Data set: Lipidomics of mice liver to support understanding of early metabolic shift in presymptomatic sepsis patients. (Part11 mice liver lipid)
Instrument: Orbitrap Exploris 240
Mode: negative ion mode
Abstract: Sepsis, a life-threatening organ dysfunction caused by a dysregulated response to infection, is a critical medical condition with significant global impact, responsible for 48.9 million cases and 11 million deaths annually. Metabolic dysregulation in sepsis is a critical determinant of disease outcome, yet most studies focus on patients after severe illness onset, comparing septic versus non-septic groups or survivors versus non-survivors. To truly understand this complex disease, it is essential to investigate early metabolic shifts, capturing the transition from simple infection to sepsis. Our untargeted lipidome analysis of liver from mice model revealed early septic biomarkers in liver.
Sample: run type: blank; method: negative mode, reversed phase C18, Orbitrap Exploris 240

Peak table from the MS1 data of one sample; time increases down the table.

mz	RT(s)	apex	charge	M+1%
511.885	1013	3.1e4	-	-
342.969	1013	3.1e4	-	-
309.174	1013	2.9e4	-	-
529.147	1013	2.8e4	-	-
431.930	1013	2.5e4	-	-
774.801	1013	3.9e4	-	-
757.834	1013	3.0e4	-	-
430.860	1013	2.8e4	-	-
773.809	1013	2.8e4	-	-
579.814	1013	2.6e4	-	-
369.903	1013	2.6e4	-	-
537.858	1013	2.5e4	-	-
451.852	1014	2.5e4	-	-
229.921	1014	4.4e4	-	-
239.950	1014	3.8e4	-	-
987.696	1014	3.4e4	-	-
386.861	1014	3.0e4	-	-
512.167	1014	3.0e4	-	-
392.856	1015	2.9e4	-	-
918.806	1016	2.8e4	-	-
354.848	1016	2.5e4	-	-
315.877	1016	4.1e4	-	-
656.814	1016	3.8e4	-	-
700.795	1016	3.6e4	-	-
620.844	1016	3.0e4	-	-
750.807	1017	3.4e4	1	77
639.854	1017	2.8e4	-	-
274.960	1017	2.5e4	-	-
242.898	1017	2.5e4	-	-
443.897	1017	2.5e4	-	-
696.783	1018	4.2e4	-	-
356.845	1018	2.9e4	-	-
561.840	1018	3.2e4	-	-
666.060	1018	2.4e4	-	-
219.950	1019	2.5e4	-	-
396.146	1019	2.5e4	-	-
766.784	1020	4.3e4	-	-
665.843	1020	2.5e4	-	-
768.783	1020	3.9e4	-	-
564.820	1020	3.2e4	-	-
282.940	1020	3.0e4	-	-
870.804	1020	2.9e4	-	-
782.760	1020	2.8e4	-	-
204.974	1020	2.6e4	-	-
912.788	1021	3.8e4	-	-
710.824	1021	3.6e4	-	-
696.861	1021	2.9e4	-	-
654.799	1021	2.8e4	-	-
367.244	1021	2.7e4	-	-
688.832	1021	2.5e4	-	-
746.790	1022	3.6e4	-	-
316.936	1022	3.0e4	-	-
790.774	1022	2.5e4	-	-
803.831	1022	4.1e4	-	-
422.230	1022	3.1e4	-	-
793.802	1022	2.9e4	-	-
631.822	1022	2.8e4	-	-
628.796	1023	4.3e4	-	-
203.941	1023	3.6e4	-	-
757.834	1023	3.4e4	-	-
857.779	1023	3.1e4	-	-
515.132	1023	2.9e4	-	-
784.830	1023	2.8e4	-	-
515.899	1023	2.7e4	-	-
455.863	1023	2.5e4	-	-
284.925	1024	5.7e4	-	-
489.214	1024	3.3e4	-	-
876.822	1024	3.2e4	-	-
809.850	1024	3.2e4	-	-
726.799	1024	3.0e4	-	-
300.884	1024	2.5e4	-	-
846.798	1024	2.4e4	-	-
854.830	1025	5.2e4	-	-
657.888	1025	2.5e4	-	-
209.080	1025	2.4e4	-	-
521.855	1026	4.3e4	-	-
364.938	1026	3.7e4	-	-
634.890	1026	5.4e4	-	-
980.773	1026	4.0e4	-	-
682.820	1026	2.7e4	-	-
589.841	1027	5.2e4	-	-
735.844	1027	4.7e4	-	-
507.876	1027	3.9e4	-	-
768.784	1027	3.5e4	-	-
430.860	1027	3.0e4	-	-
637.833	1027	2.8e4	-	-
383.143	1027	2.6e4	-	-
475.175	1028	3.1e4	-	-
918.805	1028	2.7e4	-	-
614.896	1028	2.6e4	-	-
746.792	1028	2.5e4	-	-
356.923	1028	2.7e4	-	-
428.845	1028	2.7e4	-	-
385.879	1029	4.7e4	-	-
410.935	1029	3.5e4	-	-
565.281	1029	2.9e4	-	-
298.156	1029	2.8e4	-	-
561.840	1030	3.5e4	-	-
546.909	1030	3.1e4	-	-
486.903	1030	2.8e4	-	-
306.937	1030	2.6e4	-	-
207.837	1031	4.2e4	-	-
564.820	1031	3.5e4	-	-
560.885	1031	3.2e4	-	-
217.865	1031	3.1e4	-	-
242.898	1031	2.8e4	-	-
295.954	1032	4.1e4	-	-
597.856	1032	3.6e4	-	-
390.880	1032	3.4e4	-	-
274.960	1032	3.0e4	-	-
422.896	1032	2.5e4	-	-
692.849	1033	4.0e4	-	-
702.810	1033	3.5e4	-	-
303.939	1033	3.4e4	-	-
229.921	1033	3.2e4	-	-
516.826	1033	3.1e4	-	-
355.158	1033	2.7e4	-	-
381.867	1033	2.7e4	-	-
760.836	1034	3.6e4	-	-
384.897	1034	3.0e4	-	-
324.869	1034	2.5e4	-	-
657.828	1034	3.7e4	-	-
628.795	1034	2.8e4	-	-
233.155	1034	2.6e4	-	-
860.847	1035	4.1e4	-	-
426.848	1035	3.4e4	-	-
543.846	1035	3.2e4	-	-
558.871	1035	2.9e4	-	-
641.848	1035	2.4e4	-	-
495.850	1035	2.8e4	-	-
912.788	1036	4.6e4	-	-
496.832	1036	3.5e4	-	-
244.888	1036	2.9e4	-	-
234.912	1037	4.8e4	-	-
589.901	1037	4.6e4	-	-
830.758	1037	2.7e4	-	-
339.912	1037	2.6e4	-	-
706.813	1038	5.0e4	-	-
774.800	1038	2.8e4	-	-
802.817	1038	4.1e4	-	-
392.856	1038	3.2e4	-	-
360.858	1038	3.0e4	-	-
756.820	1038	3.0e4	-	-
757.834	1038	2.6e4	-	-
647.860	1039	2.7e4	-	-
922.816	1039	2.6e4	-	-
200.940	1039	2.9e4	-	-
569.846	1039	2.7e4	-	-
722.786	1039	2.6e4	-	-
860.778	1040	4.2e4	-	-
381.959	1040	3.5e4	-	-
340.899	1040	2.8e4	-	-
334.898	1040	2.6e4	-	-
842.785	1040	2.5e4	-	-
354.849	1040	2.5e4	-	-
770.864	1041	4.0e4	-	-
227.495	1041	3.4e4	-	-
918.805	1041	3.5e4	-	-
543.846	1041	3.0e4	-	-
809.849	1042	3.4e4	-	-
443.897	1042	2.6e4	-	-
219.950	1042	2.5e4	-	-
679.819	1043	3.2e4	-	-
732.815	1044	4.3e4	-	-
689.848	1044	3.6e4	-	-
537.858	1044	3.2e4	-	-
392.856	1044	3.1e4	-	-
634.823	1044	2.9e4	-	-
768.782	1044	2.9e4	-	-
400.926	1044	2.6e4	-	-
715.786	1044	2.6e4	-	-
928.833	1044	2.6e4	-	-
733.830	1045	3.4e4	-	-
583.889	1045	2.9e4	-	-
274.960	1045	2.8e4	-	-
770.798	1045	2.5e4	-	-
447.143	1045	4.1e4	-	-
778.812	1045	4.0e4	-	-
764.770	1045	3.0e4	-	-
239.067	1045	2.8e4	-	-
429.860	1045	2.6e4	-	-
700.795	1046	4.1e4	-	-
934.780	1046	3.2e4	-	-
221.903	1046	2.8e4	-	-
417.899	1046	2.4e4	-	-
383.865	1047	3.5e4	-	-
290.873	1047	3.1e4	-	-
428.845	1047	2.8e4	-	-
515.900	1047	2.7e4	-	-
515.132	1047	3.8e4	-	-
809.850	1047	3.2e4	-	-
641.849	1047	3.0e4	-	-
552.856	1047	3.0e4	-	-
383.143	1047	2.9e4	-	-
512.167	1047	2.9e4	-	-
369.127	1047	2.7e4	-	-
410.162	1047	2.5e4	-	-
688.833	1047	2.4e4	-	-
780.826	1048	3.7e4	-	-
452.884	1048	2.8e4	-	-
